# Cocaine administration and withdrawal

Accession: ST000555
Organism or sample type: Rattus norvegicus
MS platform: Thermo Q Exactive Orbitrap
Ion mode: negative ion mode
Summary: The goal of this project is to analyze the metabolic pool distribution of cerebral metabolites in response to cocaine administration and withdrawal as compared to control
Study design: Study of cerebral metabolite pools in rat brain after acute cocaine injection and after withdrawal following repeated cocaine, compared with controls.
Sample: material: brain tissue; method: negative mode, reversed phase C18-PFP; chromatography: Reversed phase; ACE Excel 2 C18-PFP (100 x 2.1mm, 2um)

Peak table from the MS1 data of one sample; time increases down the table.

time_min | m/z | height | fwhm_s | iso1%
2.17 | 407.0 | 6.7e5 | 2 | 25
2.17 | 544.1 | 3.1e5 | 2 | 31
2.17 | 272.1 | 9.1e4 | 2 | 15
2.18 | 633.3 | 1.2e5 | 2 | 51
2.18 | 429.2 | 8.4e4 | 2 | 36
2.18 | 427.2 | 6.1e4 | 2 | 27
2.18 | 241.2 | 5.8e4 | 2 | 18
2.22 | 356.1 | 1.4e5 | 2 | 15
2.23 | 416.2 | 5.3e4 | 2 | 29
2.26 | 249.1 | 2.3e5 | 2 | 12
2.27 | 176.0 | 8.3e4 | 2 | 14
2.28 | 701.6 | 1.8e5 | 2 | 18
2.29 | 194.1 | 8.8e5 | 2 | 11
2.29 | 388.9 | 7.6e4 | 2 | 19
2.31 | 815.7 | 8.1e4 | 3 | 20
2.39 | 444.1 | 6.4e4 | 2 | 24
2.42 | 851.2 | 9.2e4 | 2 | 37
2.50 | 380.1 | 6.7e4 | 2 | 26
2.52 | 822.6 | 1.1e5 | 2 | 25
2.59 | 414.2 | 2.9e5 | 3 | 22
2.62 | 422.1 | 6.9e4 | 8 | -
2.62 | 858.2 | 1.0e5 | 2 | 37
2.63 | 389.2 | 3.3e5 | 2 | 17
2.71 | 446.1 | 6.5e4 | 2 | 21
2.73 | 414.1 | 3.6e5 | 2 | 24
2.73 | 814.9 | 1.0e5 | 3 | 50
2.74 | 187.0 | 1.0e5 | 2 | 8
2.76 | 400.2 | 6.5e5 | 4 | 25
2.76 | 800.9 | 1.8e5 | 2 | 41
2.83 | 739.2 | 1.7e5 | 2 | 22
2.88 | 618.1 | 5.9e4 | 2 | 64
2.88 | 198.0 | 4.8e6 | 2 | 11
2.88 | 200.0 | 1.5e6 | 2 | 9
2.88 | 419.1 | 1.1e5 | 2 | 29
2.88 | 421.1 | 5.6e4 | 3 | -
2.88 | 181.0 | 5.5e4 | 2 | 11
2.89 | 396.8 | 7.4e5 | 2 | 32
2.89 | 398.9 | 4.5e5 | 2 | 34
2.89 | 471.2 | 1.7e5 | 2 | 22
2.89 | 821.0 | 1.0e5 | 2 | 34
2.89 | 620.1 | 7.3e4 | 3 | 53
2.89 | 818.9 | 6.8e4 | 2 | 48
2.91 | 736.0 | 6.2e4 | 1 | 35
2.92 | 605.9 | 1.2e5 | 2 | 30
2.92 | 537.1 | 5.9e4 | 2 | 39
2.92 | 898.0 | 5.5e4 | 2 | 45
2.93 | 360.1 | 5.7e5 | 4 | 18
2.93 | 245.1 | 2.5e5 | 2 | 16
2.93 | 723.0 | 2.0e5 | 4 | 31
2.93 | 720.9 | 3.0e5 | 4 | 48
2.94 | 112.0 | 1.4e5 | 274 | -
2.95 | 888.7 | 5.6e4 | 2 | -
2.99 | 735.9 | 7.3e4 | 2 | 46
3.00 | 255.1 | 6.6e5 | 2 | 15
3.00 | 751.0 | 2.1e5 | 2 | 48
3.00 | 750.3 | 5.3e4 | 2 | -
3.06 | 530.9 | 8.0e4 | 2 | 33
3.07 | 265.1 | 4.1e5 | 2 | 14
3.07 | 970.2 | 1.1e5 | 2 | -
3.08 | 293.1 | 1.5e5 | 2 | 17
3.11 | 488.7 | 1.4e5 | 2 | 15
3.11 | 226.1 | 1.1e5 | 2 | 18
3.12 | 242.0 | 8.9e5 | 2 | 12
3.12 | 244.0 | 8.6e5 | 2 | 10
3.12 | 486.7 | 2.8e5 | 2 | 24
3.12 | 484.7 | 1.5e5 | 2 | 33
3.12 | 509.1 | 6.3e4 | 2 | 27
3.14 | 528.3 | 9.6e4 | 2 | 30
3.27 | 337.1 | 1.7e5 | 2 | 23
3.37 | 935.3 | 2.4e5 | 4 | 37
3.44 | 819.0 | 6.2e4 | 3 | 7
3.46 | 895.2 | 3.3e5 | 2 | 29
3.46 | 952.1 | 1.7e5 | 2 | 28
3.47 | 850.6 | 2.3e5 | 2 | 29
3.47 | 596.6 | 6.2e4 | 2 | 7
3.53 | 849.4 | 8.6e4 | 2 | -
3.55 | 773.9 | 5.2e4 | 2 | -
3.59 | 748.1 | 7.4e4 | 2 | -
3.60 | 451.4 | 1.2e5 | 2 | 33
3.60 | 798.9 | 1.1e5 | 3 | -
3.60 | 639.0 | 9.2e4 | 2 | 4
3.60 | 799.5 | 5.4e4 | 3 | -
3.60 | 513.1 | 6.1e4 | 2 | 40
3.73 | 881.7 | 1.2e5 | 2 | -
3.78 | 802.3 | 5.5e4 | 2 | -
3.80 | 830.8 | 8.8e4 | 2 | -
3.81 | 615.0 | 6.4e4 | 2 | 12
3.83 | 457.2 | 6.4e4 | 2 | 36
3.84 | 665.7 | 6.0e4 | 2 | -
3.88 | 749.1 | 5.3e4 | 2 | 11
3.91 | 796.1 | 1.1e5 | 3 | -
3.92 | 597.0 | 1.1e5 | 2 | 9
3.93 | 647.7 | 1.1e5 | 3 | -
3.93 | 863.8 | 6.7e4 | 3 | 32
3.98 | 670.3 | 5.7e4 | 2 | 6
3.98 | 838.1 | 5.5e4 | 3 | 7
4.03 | 883.6 | 5.6e4 | 3 | 55
4.07 | 158.2 | 2.3e6 | 2 | 9
4.07 | 157.2 | 4.0e5 | 3 | -
4.07 | 156.2 | 6.8e4 | 2 | -
4.11 | 509.3 | 1.3e5 | 2 | 24
4.11 | 975.4 | 1.1e5 | 1 | 53
4.11 | 487.3 | 1.0e6 | 2 | 26
4.11 | 243.3 | 3.4e5 | 2 | 5
4.11 | 997.5 | 6.6e4 | 2 | 53
4.12 | 444.3 | 6.7e4 | 2 | -
4.13 | 283.2 | 1.9e5 | 2 | 18
4.15 | 410.2 | 5.9e4 | 2 | 21
4.17 | 444.3 | 1.5e5 | 2 | 28
4.22 | 446.3 | 5.7e4 | 2 | 30
4.23 | 871.9 | 5.4e4 | 2 | 14
4.26 | 804.0 | 8.5e4 | 2 | -
4.26 | 602.8 | 6.0e4 | 2 | -
4.40 | 285.2 | 4.1e5 | 2 | 17
4.46 | 309.2 | 9.6e4 | 2 | 20
4.46 | 444.3 | 9.0e4 | 2 | 25
4.46 | 471.3 | 7.0e4 | 2 | 29
4.52 | 471.3 | 9.9e4 | 2 | 27
4.54 | 333.2 | 2.4e5 | 2 | 21
4.61 | 335.2 | 7.8e4 | 2 | 26
4.65 | 293.2 | 5.4e5 | 2 | 19
4.67 | 311.3 | 9.2e5 | 2 | 19
4.67 | 155.2 | 9.8e4 | 2 | -
4.67 | 333.3 | 8.6e4 | 2 | 20
4.67 | 243.1 | 1.2e5 | 2 | 14
4.71 | 335.2 | 6.0e4 | 2 | 22
4.73 | 422.3 | 7.9e4 | 2 | 22
4.81 | 379.9 | 1.1e5 | 2 | 26
4.81 | 382.0 | 8.0e4 | 2 | 22
4.81 | 422.2 | 1.8e5 | 2 | 26
4.82 | 406.2 | 5.9e4 | 2 | 27
4.86 | 313.3 | 3.2e5 | 2 | 21
4.86 | 277.2 | 5.8e4 | 2 | 23
4.88 | 361.2 | 1.1e5 | 2 | 22
4.90 | 190.2 | 6.0e6 | 2 | 10
4.90 | 189.3 | 1.3e6 | 2 | -
4.90 | 241.2 | 4.4e5 | 3 | 13
4.91 | 215.2 | 5.4e4 | 2 | 12
4.93 | 171.2 | 6.4e4 | 2 | 11
4.95 | 422.3 | 1.4e5 | 2 | 28
4.98 | 412.9 | 1.1e5 | 1 | -
4.99 | 514.4 | 2.4e5 | 2 | 26
4.99 | 422.3 | 8.4e4 | 2 | 29
5.00 | 243.2 | 1.8e5 | 2 | -
5.01 | 241.2 | 3.0e5 | 2 | 18
5.01 | 407.3 | 8.0e5 | 2 | 25
5.01 | 837.6 | 1.1e5 | 2 | 65
5.01 | 491.0 | 8.1e4 | 2 | 30
5.01 | 815.4 | 7.5e4 | 2 | -
5.03 | 223.2 | 9.7e4 | 2 | 15
5.03 | 279.2 | 6.4e4 | 2 | 16
5.04 | 243.2 | 1.3e6 | 2 | 17
5.06 | 221.2 | 2.3e6 | 2 | 15
5.06 | 269.2 | 2.5e5 | 4 | 18
5.07 | 197.1 | 1.8e5 | 2 | 13
5.07 | 255.2 | 1.4e5 | 2 | 21
5.07 | 327.3 | 8.7e4 | 2 | 33
5.08 | 277.1 | 5.0e5 | 2 | 20
5.09 | 249.2 | 2.3e5 | 1 | 18
5.12 | 241.2 | 2.7e5 | 2 | 15
5.13 | 659.2 | 2.5e5 | 2 | 30
5.13 | 681.3 | 8.9e4 | 2 | 30
5.13 | 271.2 | 5.0e5 | 3 | 17
5.13 | 317.2 | 3.0e5 | 2 | 24
5.13 | 295.3 | 2.3e5 | 3 | -
5.14 | 635.3 | 1.5e6 | 2 | 29
5.14 | 657.3 | 3.3e5 | 2 | 32
5.15 | 391.4 | 1.4e5 | 1 | 34
5.15 | 267.3 | 5.7e4 | 1 | -
5.16 | 223.1 | 3.2e6 | 1 | 15
5.16 | 495.1 | 2.0e5 | 2 | 19
5.16 | 494.3 | 7.7e4 | 1 | -
5.16 | 283.3 | 6.1e4 | 2 | 22
5.17 | 247.1 | 1.4e7 | 1 | 16
5.17 | 211.1 | 4.1e5 | 1 | 14
5.17 | 292.9 | 1.0e5 | 1 | -
5.17 | 964.3 | 9.2e4 | 1 | -
5.17 | 199.2 | 2.1e6 | 2 | 13
5.17 | 661.3 | 1.4e6 | 2 | 31
5.17 | 297.3 | 7.4e5 | 2 | -
5.17 | 683.3 | 2.5e5 | 2 | 37
5.17 | 330.3 | 2.3e5 | 2 | -
5.18 | 263.2 | 5.5e4 | 2 | 21
5.18 | 285.3 | 7.3e4 | 2 | -
5.19 | 445.3 | 6.7e4 | 2 | -
5.20 | 397.2 | 8.6e4 | 2 | 29
5.20 | 957.3 | 6.5e4 | 1 | 28
5.20 | 913.6 | 5.2e4 | 3 | -
5.21 | 265.2 | 7.9e4 | 2 | -
5.21 | 457.4 | 6.3e4 | 2 | 27
5.22 | 225.2 | 1.5e7 | 2 | 13
5.22 | 450.9 | 2.3e5 | 3 | -
5.22 | 663.2 | 1.5e5 | 2 | 43
5.22 | 261.2 | 1.4e5 | 2 | -
5.22 | 450.3 | 6.4e4 | 3 | -
5.22 | 262.2 | 5.5e4 | 1 | -
5.22 | 685.3 | 5.3e4 | 3 | -
5.23 | 297.2 | 1.8e6 | 2 | 18
5.23 | 474.0 | 1.8e5 | 2 | -
5.23 | 286.1 | 9.5e4 | 2 | -
5.23 | 439.1 | 8.0e4 | 3 | -
5.23 | 249.2 | 2.9e7 | 2 | 17
5.23 | 498.8 | 1.9e6 | 2 | 33
5.23 | 462.7 | 1.0e6 | 1 | 25
5.23 | 474.9 | 6.8e5 | 2 | 20
5.23 | 498.0 | 2.8e5 | 2 | -
5.23 | 273.2 | 1.3e5 | 2 | 24
5.23 | 461.6 | 9.6e4 | 2 | -
5.23 | 441.1 | 9.0e4 | 2 | 19
5.23 | 296.1 | 7.3e4 | 3 | -
5.24 | 213.2 | 3.8e7 | 2 | 16
5.24 | 299.2 | 4.2e6 | 2 | 18
5.24 | 426.9 | 1.8e6 | 2 | -
5.24 | 591.3 | 1.8e5 | 2 | 45
5.24 | 258.9 | 1.7e5 | 2 | 27
5.24 | 439.9 | 1.4e5 | 1 | -
5.24 | 321.2 | 6.7e4 | 3 | 34
5.25 | 237.2 | 1.4e5 | 3 | 23
5.25 | 293.3 | 6.7e4 | 2 | -
5.25 | 399.1 | 1.4e5 | 2 | -
5.25 | 233.2 | 1.1e5 | 1 | 15
5.26 | 275.2 | 1.4e7 | 1 | 20
5.26 | 550.8 | 2.3e5 | 1 | -
5.26 | 567.3 | 6.5e4 | 2 | -
5.27 | 311.2 | 7.2e5 | 2 | 18
5.27 | 526.8 | 2.8e5 | 1 | -
5.27 | 309.2 | 5.7e4 | 1 | -
5.27 | 905.5 | 5.6e4 | 2 | -
5.27 | 263.2 | 3.3e5 | 2 | 21
5.27 | 287.2 | 1.7e5 | 2 | 24
5.27 | 542.2 | 1.5e5 | 1 | -
5.27 | 526.2 | 1.0e5 | 2 | -
5.27 | 269.2 | 8.1e4 | 2 | -
5.27 | 257.3 | 6.6e4 | 3 | -
5.28 | 251.2 | 2.3e7 | 2 | 18
5.28 | 239.3 | 5.1e6 | 1 | 15
5.28 | 617.3 | 2.0e6 | 1 | 26
5.28 | 331.3 | 4.1e5 | 7 | 27
5.28 | 291.2 | 3.0e5 | 2 | 24
5.28 | 490.7 | 3.0e5 | 1 | -
5.28 | 518.2 | 2.6e5 | 1 | 31
5.28 | 491.5 | 1.8e5 | 1 | -
5.28 | 345.3 | 1.3e5 | 3 | -
5.28 | 421.4 | 6.4e4 | 2 | -
5.28 | 254.4 | 9.7e6 | 1 | -
5.28 | 593.3 | 2.4e6 | 2 | 31
5.28 | 478.9 | 7.5e5 | 1 | -
5.28 | 503.1 | 4.4e5 | 2 | -
5.28 | 481.0 | 3.1e5 | 2 | -
5.28 | 492.2 | 6.4e4 | 1 | -
5.29 | 227.2 | 3.2e7 | 1 | 16
5.29 | 454.9 | 1.6e6 | 1 | 25
5.29 | 494.2 | 7.2e5 | 2 | -
5.29 | 482.1 | 7.2e5 | 2 | 22
5.29 | 273.0 | 2.3e5 | 1 | -
5.29 | 632.3 | 6.3e4 | 3 | -
5.29 | 289.3 | 5.8e4 | 4 | -
5.30 | 578.2 | 3.4e6 | 1 | -
5.30 | 505.1 | 2.2e6 | 2 | -
5.30 | 504.2 | 1.1e6 | 2 | -
5.30 | 528.8 | 9.5e5 | 1 | -
5.30 | 577.2 | 5.8e5 | 1 | -
5.30 | 322.9 | 4.0e5 | 3 | 32
5.30 | 633.0 | 2.9e5 | 2 | -
5.30 | 893.2 | 1.6e5 | 2 | -
5.30 | 385.2 | 1.3e5 | 2 | -
5.30 | 516.6 | 1.2e5 | 1 | -
5.30 | 397.3 | 8.2e4 | 2 | -
5.30 | 655.9 | 7.8e4 | 3 | -
5.30 | 917.4 | 7.4e4 | 3 | -
5.30 | 301.2 | 8.2e7 | 2 | 20
5.30 | 277.3 | 4.2e7 | 2 | 19
5.30 | 602.7 | 1.6e7 | 1 | 36
5.30 | 578.8 | 7.8e6 | 2 | 43
5.30 | 569.3 | 6.8e6 | 1 | 28
5.30 | 601.8 | 2.1e6 | 2 | -
5.30 | 504.5 | 9.9e5 | 3 | -
5.30 | 660.4 | 2.5e5 | 2 | -
5.30 | 295.4 | 6.9e4 | 2 | -
5.30 | 624.2 | 5.5e4 | 3 | -
5.31 | 554.7 | 4.4e6 | 2 | 38
5.31 | 265.3 | 5.8e5 | 2 | 15
5.31 | 322.6 | 1.7e5 | 2 | -
5.32 | 530.8 | 6.1e6 | 2 | 34
5.32 | 325.2 | 2.5e6 | 2 | 23
5.32 | 529.8 | 7.8e5 | 3 | -
5.32 | 481.3 | 6.5e5 | 2 | 31
5.32 | 293.3 | 1.6e5 | 2 | -
5.32 | 497.5 | 1.0e5 | 2 | -
5.32 | 609.2 | 9.1e4 | 3 | -
5.32 | 253.2 | 1.5e8 | 2 | 18
5.32 | 506.9 | 5.4e7 | 2 | 28
5.32 | 506.1 | 1.0e7 | 2 | -
5.32 | 298.9 | 1.4e6 | 2 | -
5.32 | 585.2 | 2.3e5 | 2 | -
5.32 | 617.1 | 1.7e5 | 2 | -
5.33 | 619.3 | 2.1e7 | 2 | 32
5.33 | 595.3 | 1.6e7 | 2 | 28
5.33 | 896.3 | 9.4e4 | 2 | -
5.33 | 337.3 | 7.8e4 | 4 | -
5.33 | 637.4 | 6.1e4 | 2 | -
5.34 | 494.2 | 2.0e6 | 2 | -
5.34 | 520.2 | 7.1e5 | 3 | -
5.34 | 684.2 | 8.4e4 | 4 | -
5.34 | 271.3 | 5.6e4 | 1 | -
5.34 | 241.3 | 1.3e7 | 2 | 16
5.34 | 495.0 | 3.9e6 | 1 | 34
5.34 | 556.9 | 1.9e6 | 3 | -
5.34 | 483.1 | 2.2e5 | 2 | -
5.34 | 287.1 | 1.4e5 | 2 | -
5.34 | 612.3 | 1.4e5 | 2 | -
5.34 | 332.4 | 5.2e4 | 2 | -
5.35 | 533.9 | 5.2e5 | 3 | -
5.35 | 315.3 | 3.2e5 | 2 | -
5.35 | 544.8 | 3.2e5 | 3 | -
5.35 | 555.7 | 3.0e5 | 3 | -
5.35 | 603.6 | 6.4e4 | 4 | -
5.35 | 327.3 | 1.5e7 | 2 | 27
5.35 | 630.2 | 1.1e6 | 2 | -
5.35 | 521.1 | 9.7e5 | 2 | -
5.35 | 945.3 | 1.1e5 | 1 | -
5.36 | 630.7 | 4.4e6 | 2 | 48
5.36 | 325.0 | 1.0e6 | 2 | -
5.36 | 520.6 | 7.9e5 | 3 | -
5.36 | 348.9 | 3.1e5 | 2 | -
5.36 | 636.3 | 2.2e5 | 3 | -
5.36 | 809.7 | 1.3e5 | 2 | -
5.36 | 586.4 | 1.1e5 | 2 | -
5.36 | 311.4 | 9.6e4 | 3 | -
5.36 | 871.6 | 6.4e4 | 3 | -
5.37 | 279.3 | 9.7e7 | 2 | 19
5.37 | 303.2 | 8.5e7 | 2 | 18
5.37 | 558.9 | 2.6e7 | 2 | 29
5.37 | 582.7 | 2.5e7 | 2 | 27
5.37 | 606.7 | 2.0e7 | 2 | 27
5.37 | 558.0 | 7.3e6 | 2 | -
5.37 | 339.2 | 2.2e6 | 2 | 18
5.37 | 581.0 | 8.8e5 | 2 | -
5.37 | 964.4 | 2.5e5 | 3 | -
5.37 | 283.3 | 1.1e5 | 4 | -
5.37 | 446.3 | 1.0e5 | 2 | -
5.37 | 920.7 | 9.0e4 | 2 | -
5.37 | 802.3 | 8.2e4 | 3 | -
5.37 | 638.4 | 1.2e6 | 2 | 14
5.37 | 662.3 | 3.9e5 | 2 | 21
5.37 | 297.3 | 3.1e5 | 2 | -
5.37 | 859.4 | 1.4e5 | 5 | -
5.37 | 292.4 | 1.1e5 | 2 | -
5.37 | 786.1 | 5.2e4 | 3 | -
5.38 | 546.9 | 3.8e6 | 1 | 24
5.38 | 621.3 | 1.5e6 | 2 | 31
5.38 | 632.8 | 1.2e6 | 2 | 55
5.38 | 571.5 | 5.7e5 | 2 | -
5.38 | 570.3 | 4.4e5 | 3 | -
5.38 | 546.2 | 4.1e5 | 3 | -
5.38 | 599.3 | 2.1e5 | 2 | -
5.38 | 291.3 | 2.0e5 | 2 | -
5.38 | 377.1 | 7.3e4 | 5 | -
5.39 | 329.3 | 7.5e7 | 2 | 21
5.39 | 267.3 | 1.4e7 | 1 | 22
5.39 | 608.8 | 4.5e6 | 1 | 42
5.39 | 478.3 | 1.2e5 | 1 | -
5.39 | 658.8 | 8.2e6 | 1 | 45
5.39 | 535.1 | 1.0e6 | 3 | -
5.39 | 483.4 | 8.1e5 | 2 | 20
5.39 | 534.2 | 4.1e5 | 3 | -
5.39 | 317.3 | 1.6e5 | 1 | -
5.39 | 286.6 | 1.2e5 | 2 | -
5.39 | 376.0 | 1.1e5 | 1 | -
5.39 | 227.2 | 5.6e4 | 2 | -
5.40 | 584.9 | 2.0e6 | 2 | -
5.40 | 534.7 | 1.5e6 | 2 | 41
5.40 | 583.5 | 4.0e5 | 1 | -
5.40 | 544.4 | 1.3e5 | 2 | -
5.40 | 345.4 | 1.2e5 | 3 | -
5.40 | 445.5 | 9.4e4 | 1 | -
5.40 | 318.4 | 6.1e4 | 2 | -
5.40 | 522.3 | 7.0e6 | 2 | 26
5.40 | 636.1 | 4.0e5 | 1 | -
5.40 | 388.4 | 7.4e4 | 2 | -
5.41 | 305.3 | 4.0e7 | 2 | 20
5.41 | 597.3 | 1.0e7 | 2 | 33
5.41 | 560.9 | 8.3e6 | 2 | -
5.41 | 611.1 | 1.4e6 | 2 | -
5.41 | 559.6 | 1.0e6 | 2 | -
5.41 | 435.3 | 2.9e5 | 2 | -
5.41 | 350.9 | 2.7e5 | 2 | -
5.41 | 299.5 | 7.2e4 | 4 | -
5.42 | 255.3 | 1.2e8 | 2 | 16
5.42 | 510.9 | 5.2e7 | 2 | 24
5.42 | 610.6 | 3.6e6 | 2 | 33
5.42 | 611.9 | 1.7e6 | 2 | -
5.42 | 301.0 | 1.2e6 | 2 | 18
5.42 | 634.8 | 8.2e5 | 3 | -
5.42 | 637.2 | 2.7e5 | 2 | -
5.42 | 436.4 | 1.8e5 | 2 | -
5.42 | 351.5 | 8.1e4 | 4 | -
5.42 | 589.2 | 6.4e4 | 2 | -
5.43 | 536.9 | 9.9e6 | 1 | 28
5.43 | 587.4 | 1.2e6 | 4 | -
